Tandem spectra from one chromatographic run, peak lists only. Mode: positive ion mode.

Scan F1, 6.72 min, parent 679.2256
365.1223=1.00 337.0925=0.53 366.1253=0.23 338.0948=0.12 163.0695=0.05 337.1918=0.05 367.1293=0.04 335.2074=0.03 676.8810=0.03 676.3778=0.03

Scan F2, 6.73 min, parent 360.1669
163.0696=1.00 105.0299=0.92 164.0732=0.10 215.0149=0.09 197.0052=0.06 106.0332=0.06 178.9944=0.03

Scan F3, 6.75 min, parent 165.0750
105.0313=1.00 95.0459=0.33 77.0365=0.24 106.0344=0.15 96.0495=0.04 78.0400=0.02

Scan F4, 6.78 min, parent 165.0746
105.0312=1.00 95.0458=0.36 77.0363=0.24 106.0342=0.15 96.0495=0.04

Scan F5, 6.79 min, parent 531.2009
163.0690=1.00 503.1169=0.87 105.0294=0.78 362.1132=0.76 399.0955=0.50 301.0974=0.31 504.1205=0.25 521.1264=0.23 149.0538=0.13 381.0861=0.12

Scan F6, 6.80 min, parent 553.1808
553.1815=1.00 333.0812=0.27 163.0679=0.25 105.0295=0.19 431.1487=0.16 149.0530=0.12 106.0456=0.11 293.1993=0.05 164.0712=0.04 388.2924=0.04

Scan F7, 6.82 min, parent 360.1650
163.0685=1.00 105.0292=0.90 164.0719=0.10 215.0133=0.08 106.0326=0.06 197.0039=0.05 178.9940=0.02

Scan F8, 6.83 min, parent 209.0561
105.0294=1.00 149.0537=0.33 197.0040=0.20 95.0459=0.15 178.9939=0.11 77.0359=0.10 160.9873=0.07 150.0404=0.03 106.0334=0.03

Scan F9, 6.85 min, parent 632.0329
133.0794=1.00 89.0555=0.53 121.0584=0.42 177.1031=0.39 247.1926=0.37 102.0629=0.28 124.0745=0.27 291.2155=0.24 165.0827=0.16 146.0871=0.14

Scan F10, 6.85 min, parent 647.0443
133.0793=1.00 89.0551=0.62 247.1924=0.45 177.1037=0.44 121.0586=0.42 291.2170=0.28 102.0622=0.27 124.0743=0.25 165.0830=0.18 451.2048=0.16

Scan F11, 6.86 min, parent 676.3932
365.1168=1.00 133.0791=0.34 337.0867=0.33 89.0555=0.19 177.1033=0.19 247.1935=0.15 366.1206=0.14 121.0580=0.11 291.2171=0.10 124.0750=0.09

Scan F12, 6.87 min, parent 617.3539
133.0789=1.00 89.0553=0.69 121.0584=0.53 247.1921=0.43 177.1033=0.41 124.0744=0.31 102.0626=0.25 291.2165=0.25 451.2053=0.20 147.0730=0.19

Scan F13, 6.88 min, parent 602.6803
133.0790=1.00 89.0555=0.61 121.0584=0.47 177.1031=0.41 247.1926=0.41 124.0744=0.31 102.0626=0.27 291.2162=0.22 165.0825=0.21 451.2052=0.21

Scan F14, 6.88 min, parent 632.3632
133.0790=1.00 89.0554=0.59 177.1032=0.45 121.0584=0.43 247.1921=0.41 124.0747=0.28 102.0628=0.25 291.2169=0.25 407.1825=0.20 451.2048=0.18

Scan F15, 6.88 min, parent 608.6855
133.0790=1.00 89.0556=0.65 177.1027=0.57 247.1927=0.53 121.0585=0.46 291.2165=0.31 124.0743=0.26 451.2061=0.25 102.0626=0.25 144.0696=0.24

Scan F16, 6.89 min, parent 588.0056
133.0791=1.00 89.0554=0.64 121.0585=0.53 247.1925=0.38 177.1032=0.38 102.0630=0.28 124.0745=0.27 291.2159=0.21 165.0822=0.19 451.2062=0.18

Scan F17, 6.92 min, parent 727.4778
133.0889=1.00 247.2112=0.54 89.0621=0.52 724.4426=0.49 177.1163=0.48 291.2384=0.42 724.9446=0.37 121.0674=0.32 124.0840=0.23 102.0702=0.23

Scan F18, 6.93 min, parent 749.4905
133.0889=1.00 177.1163=0.51 746.4551=0.51 247.2114=0.50 89.0620=0.46 746.9597=0.44 291.2380=0.42 121.0674=0.28 124.0837=0.23 747.4619=0.22

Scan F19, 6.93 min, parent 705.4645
133.0890=1.00 247.2111=0.52 89.0622=0.50 177.1161=0.49 702.4286=0.46 291.2380=0.38 702.9308=0.35 121.0673=0.30 124.0836=0.27 165.0947=0.20

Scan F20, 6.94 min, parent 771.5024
133.0891=1.00 768.4693=0.62 768.9728=0.59 89.0619=0.50 247.2115=0.50 177.1166=0.45 291.2382=0.41 769.4762=0.29 121.0677=0.23 124.0834=0.19

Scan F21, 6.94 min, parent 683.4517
133.0889=1.00 247.2111=0.53 680.4149=0.51 89.0620=0.50 177.1165=0.44 291.2383=0.38 680.9167=0.38 121.0675=0.37 124.0838=0.28 102.0703=0.21

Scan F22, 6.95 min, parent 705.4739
133.0908=1.00 702.4387=0.63 247.2146=0.57 89.0633=0.53 702.9413=0.52 177.1188=0.46 291.2425=0.38 121.0692=0.34 703.4424=0.24 124.0854=0.24

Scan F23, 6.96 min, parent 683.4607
133.0910=1.00 680.4244=0.65 247.2143=0.54 680.9258=0.51 89.0632=0.47 177.1187=0.45 121.0692=0.39 291.2422=0.36 124.0856=0.26 681.4289=0.24

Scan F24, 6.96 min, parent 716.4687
133.0907=1.00 247.2146=0.63 89.0632=0.57 177.1184=0.52 291.2420=0.48 451.2458=0.30 407.2182=0.29 144.0824=0.25 121.0695=0.23 166.0965=0.23

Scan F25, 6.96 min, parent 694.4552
133.0909=1.00 247.2145=0.71 89.0631=0.55 291.2421=0.53 177.1186=0.48 451.2459=0.36 407.2181=0.33 144.0824=0.30 121.0691=0.26 495.2737=0.26

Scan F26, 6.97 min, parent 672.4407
133.0908=1.00 247.2144=0.74 89.0633=0.62 177.1185=0.53 291.2423=0.49 451.2456=0.37 407.2176=0.34 144.0824=0.29 121.0693=0.28 495.2736=0.25

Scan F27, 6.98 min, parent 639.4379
636.4013=1.00 133.0919=0.97 636.9030=0.68 89.0639=0.62 247.2165=0.58 121.0703=0.51 177.1201=0.41 637.4048=0.33 291.2449=0.32 165.0984=0.25

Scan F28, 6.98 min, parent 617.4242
133.0918=1.00 614.3868=0.99 614.8882=0.69 247.2162=0.60 89.0638=0.58 121.0700=0.55 177.1198=0.40 291.2443=0.35 615.3907=0.33 165.0982=0.27

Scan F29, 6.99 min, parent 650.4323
133.0915=1.00 247.2162=0.69 89.0636=0.65 291.2443=0.47 177.1201=0.44 451.2487=0.42 184.0814=0.38 121.0700=0.36 407.2215=0.35 495.2766=0.28

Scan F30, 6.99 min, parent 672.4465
133.0917=1.00 247.2163=0.62 89.0640=0.60 177.1197=0.50 291.2445=0.48 451.2480=0.33 407.2209=0.31 121.0700=0.26 495.2762=0.25 144.0833=0.25

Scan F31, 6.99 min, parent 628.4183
133.0917=1.00 247.2162=0.73 89.0640=0.67 177.1201=0.52 291.2436=0.46 407.2203=0.41 451.2486=0.40 121.0699=0.35 495.2764=0.31 144.0834=0.23

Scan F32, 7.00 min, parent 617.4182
614.3862=1.00 614.8882=0.69 133.0916=0.60 247.2163=0.38 121.0698=0.37 89.0639=0.37 615.3892=0.33 177.1198=0.25 291.2443=0.21 165.0979=0.15

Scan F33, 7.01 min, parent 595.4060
592.3724=1.00 592.8735=0.62 133.0916=0.57 89.0638=0.37 121.0700=0.36 247.2158=0.36 593.3748=0.33 177.1198=0.23 291.2437=0.19 165.0977=0.15

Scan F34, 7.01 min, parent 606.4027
133.0916=1.00 247.2162=0.83 89.0634=0.65 291.2438=0.51 177.1189=0.49 121.0699=0.48 451.2486=0.48 407.2202=0.39 495.2760=0.34 147.0866=0.25

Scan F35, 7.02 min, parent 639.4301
636.4001=1.00 133.0918=0.68 636.9026=0.67 89.0637=0.37 637.4034=0.36 247.2160=0.35 121.0696=0.31 177.1201=0.31 291.2439=0.24 147.0864=0.15

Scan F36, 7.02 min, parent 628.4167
133.0912=1.00 89.0635=0.85 247.2155=0.69 177.1197=0.50 121.0699=0.45 291.2429=0.41 451.2488=0.38 407.2209=0.35 495.2756=0.28 144.0832=0.26

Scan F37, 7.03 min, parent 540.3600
133.0916=1.00 89.0640=0.87 247.2153=0.79 121.0693=0.72 407.2196=0.58 451.2471=0.57 149.0661=0.41 495.2739=0.40 177.1199=0.40 291.2424=0.38

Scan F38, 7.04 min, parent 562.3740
133.0914=1.00 247.2154=0.92 121.0695=0.75 89.0636=0.68 407.2198=0.64 451.2473=0.63 177.1190=0.53 149.0653=0.49 291.2440=0.47 227.1364=0.44

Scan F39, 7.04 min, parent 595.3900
592.3710=1.00 592.8726=0.75 133.0912=0.73 121.0695=0.43 89.0632=0.42 593.3756=0.37 177.1190=0.36 247.2158=0.35 291.2424=0.23 147.0861=0.19

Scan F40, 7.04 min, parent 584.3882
133.0911=1.00 89.0631=0.71 247.2161=0.58 121.0693=0.55 177.1199=0.45 451.2482=0.45 291.2422=0.41 581.3556=0.37 407.2184=0.36 147.0859=0.31

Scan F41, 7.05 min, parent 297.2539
169.1288=1.00 95.0895=0.39 155.1492=0.29 81.0728=0.23 109.1055=0.17 135.1220=0.16 107.0897=0.12 93.0728=0.11 183.1454=0.11 67.0578=0.11

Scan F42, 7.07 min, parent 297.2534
183.1451=1.00 169.1649=0.35 95.0897=0.30 169.1286=0.18 81.0735=0.18 109.1055=0.16 184.1474=0.13 251.2460=0.13 121.1064=0.08 135.1228=0.08

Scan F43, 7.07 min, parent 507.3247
507.3297=1.00 504.3132=0.34 504.8161=0.24 149.0657=0.22 121.0692=0.22 133.0905=0.14 89.0629=0.12 505.3178=0.12 247.2155=0.07 165.0966=0.05

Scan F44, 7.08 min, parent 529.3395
529.3369=1.00 121.0694=0.22 526.3280=0.21 133.0909=0.20 526.8290=0.16 89.0631=0.13 247.2146=0.11 527.3307=0.10 177.1178=0.06 147.0850=0.06

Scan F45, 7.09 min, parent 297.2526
183.1442=1.00 169.1646=0.29 95.0891=0.27 251.2458=0.14 81.0729=0.14 109.1047=0.13 153.1332=0.12 184.1472=0.10 135.1211=0.08 121.1053=0.08

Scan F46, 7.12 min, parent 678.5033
133.0912=1.00 291.2435=0.89 247.2154=0.83 365.1504=0.54 89.0635=0.52 177.1196=0.49 678.5040=0.41 661.4791=0.31 165.0983=0.25 121.0692=0.23

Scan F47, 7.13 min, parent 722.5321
133.0911=1.00 291.2432=0.80 247.2159=0.69 177.1192=0.51 89.0637=0.50 722.5291=0.43 184.0807=0.43 165.0981=0.25 705.5050=0.25 379.1688=0.21

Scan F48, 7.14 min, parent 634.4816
133.0924=1.00 291.2469=0.96 247.2177=0.79 89.0645=0.61 177.1211=0.43 165.0993=0.32 121.0701=0.30 617.4559=0.28 337.1212=0.27 634.4730=0.22

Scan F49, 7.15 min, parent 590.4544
291.2459=1.00 133.0927=0.98 247.2173=0.82 89.0645=0.45 177.1210=0.42 165.0992=0.42 121.0705=0.36 573.4268=0.26 147.0873=0.22 447.2795=0.21

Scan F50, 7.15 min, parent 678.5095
365.1534=1.00 133.0925=0.93 291.2458=0.58 89.0642=0.49 247.2172=0.46 337.1216=0.46 177.1212=0.42 678.5070=0.24 661.4819=0.20 366.1577=0.19

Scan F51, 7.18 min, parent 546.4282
247.2187=1.00 133.0930=0.89 291.2473=0.78 121.0715=0.55 89.0646=0.51 165.1001=0.44 177.1216=0.35 147.0874=0.32 529.4007=0.28 403.2538=0.24

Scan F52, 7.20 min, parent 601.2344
601.2343=1.00 381.1141=0.24 233.0903=0.18 479.1897=0.06 382.1166=0.05 133.0927=0.05 599.3881=0.03 89.0644=0.03 365.1549=0.03 480.1956=0.02

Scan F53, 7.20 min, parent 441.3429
441.3420=1.00 121.0715=0.20 247.2185=0.12 133.0929=0.11 89.0653=0.08 165.0998=0.08 291.2454=0.05 149.0666=0.04 85.1048=0.04 147.0866=0.04

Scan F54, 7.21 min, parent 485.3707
485.3694=1.00 133.0926=0.16 89.0643=0.12 121.0705=0.09 247.2188=0.07 147.0875=0.04 177.1215=0.04 165.0992=0.04 85.1061=0.04 291.2454=0.03

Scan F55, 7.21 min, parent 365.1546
365.1553=1.00 251.0954=0.16 362.2506=0.13 362.7487=0.11 363.2590=0.10 105.0374=0.09 207.0635=0.08 243.1156=0.08 163.0371=0.07 277.1063=0.07

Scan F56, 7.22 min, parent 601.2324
601.2329=1.00 381.1126=0.19 233.0899=0.18 479.1898=0.17 382.1154=0.05 480.1933=0.04 133.0925=0.04 599.3826=0.04 89.0646=0.03 365.1537=0.02

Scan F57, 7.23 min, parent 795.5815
795.5816=1.00 793.5663=0.02 133.0927=0.02 177.1218=0.01 792.6273=0.01 89.0641=0.01

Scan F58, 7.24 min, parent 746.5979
133.0923=1.00 746.5964=0.56 177.1208=0.54 89.0642=0.40 729.5722=0.26 221.1501=0.13 730.5710=0.11 85.1061=0.08 134.0953=0.08 547.3574=0.08

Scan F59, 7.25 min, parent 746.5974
133.0921=1.00 746.5964=0.57 177.1206=0.53 89.0644=0.53 729.5678=0.25 221.1489=0.15 85.1062=0.12 113.1380=0.11 730.5687=0.10 315.3043=0.09

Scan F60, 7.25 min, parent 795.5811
795.5809=1.00 793.5660=0.01 133.0925=0.01 177.1208=0.01 792.6270=0.01 89.0659=0.01

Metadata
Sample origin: Homo sapiens
Mass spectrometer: maXis
Preparation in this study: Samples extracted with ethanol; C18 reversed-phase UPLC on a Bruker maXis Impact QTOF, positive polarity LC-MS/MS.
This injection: material: oral cavity swab; clinical group: healthy late preterm infant; method: C18 RP-UPLC maXis Impact positive mode
Accession: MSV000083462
